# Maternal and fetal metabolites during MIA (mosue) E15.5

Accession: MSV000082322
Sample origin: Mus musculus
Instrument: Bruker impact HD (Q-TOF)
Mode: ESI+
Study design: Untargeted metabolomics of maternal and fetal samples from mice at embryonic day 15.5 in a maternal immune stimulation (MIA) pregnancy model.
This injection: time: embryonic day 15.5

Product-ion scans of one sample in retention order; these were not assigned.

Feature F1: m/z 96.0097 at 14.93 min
- DOMINANT, above 33% of base peak: 96.0103; 87.0044; 94.0108
- INTERMEDIATE, 8-33%: 86.0065; 90.9474; 93.0033; 85.9890; 93.9858; 92.0440; 79.0210

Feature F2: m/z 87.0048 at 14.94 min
- DOMINANT, above 33% of base peak: 87.0046
- INTERMEDIATE, 8-33%: 77.9991
- MINOR, below 8%: 85.0102; 77.0018

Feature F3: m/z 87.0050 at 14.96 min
- DOMINANT, above 33% of base peak: 87.0052
- MINOR, below 8%: 84.9595; 77.9992; 81.9355; 77.0010

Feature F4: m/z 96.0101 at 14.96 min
- DOMINANT, above 33% of base peak: 87.0047; 96.0100
- INTERMEDIATE, 8-33%: 86.0077; 90.9482
- MINOR, below 8%: 78.0000; 88.9525; 77.0027; 79.0225

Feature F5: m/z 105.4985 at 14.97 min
- DOMINANT, above 33% of base peak: 87.0043; 90.9488; 97.9860; 93.9559
- INTERMEDIATE, 8-33%: 94.0120; 89.9407; 95.9508; 79.0236; 86.0067; 88.9380

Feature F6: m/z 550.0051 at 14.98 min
- DOMINANT, above 33% of base peak: 526.9931; 538.5018
- INTERMEDIATE, 8-33%: 527.4923; 539.0040; 133.9714; 115.9594; 539.5045
- MINOR, below 8%: 527.9867; 525.9916; 545.9540

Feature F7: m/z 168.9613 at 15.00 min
- DOMINANT, above 33% of base peak: 84.9596
- INTERMEDIATE, 8-33%: 120.9833; 168.9607; 150.9509; 126.9723; 125.9867; 113.9646; 141.9589; 114.9708; 102.9702

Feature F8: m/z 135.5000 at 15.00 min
- DOMINANT, above 33% of base peak: 99.9481; 79.0215; 117.9589; 116.0059; 125.0110; 90.9492; 115.9631
- INTERMEDIATE, 8-33%: 123.9937; 100.9442; 110.9570

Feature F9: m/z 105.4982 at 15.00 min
- DOMINANT, above 33% of base peak: 90.9471; 97.9876; 96.0112; 90.0213; 89.9415; 99.9457
- INTERMEDIATE, 8-33%: 77.9997; 87.0357; 97.9638; 87.0071

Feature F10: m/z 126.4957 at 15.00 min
- DOMINANT, above 33% of base peak: 123.9917; 117.0062; 84.9609
- INTERMEDIATE, 8-33%: 116.9727; 112.9560; 116.0077; 79.0213; 114.9891; 104.9990; 106.0003

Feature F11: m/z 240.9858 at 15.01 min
- DOMINANT, above 33% of base peak: 180.9840; 162.9744; 198.9946
- INTERMEDIATE, 8-33%: 84.9609; 159.9691; 177.9792; 218.9840; 113.9644; 152.9905; 163.1096

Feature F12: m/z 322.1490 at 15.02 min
- DOMINANT, above 33% of base peak: 161.0932; 160.0440; 134.9570; 196.9556; 282.8835; 114.0557; 322.1453; 226.8933; 125.0722; 152.9651

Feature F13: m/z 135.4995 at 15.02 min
- DOMINANT, above 33% of base peak: 123.9916; 79.0222; 116.0044; 90.9482
- INTERMEDIATE, 8-33%: 99.9487; 125.0112; 116.9094; 115.9621; 117.9598; 113.9619

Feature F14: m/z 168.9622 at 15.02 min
- DOMINANT, above 33% of base peak: 84.9602; 126.9674
- INTERMEDIATE, 8-33%: 168.9633; 150.9502; 143.9821; 102.9700; 128.9558; 97.9700; 130.0076; 144.9803
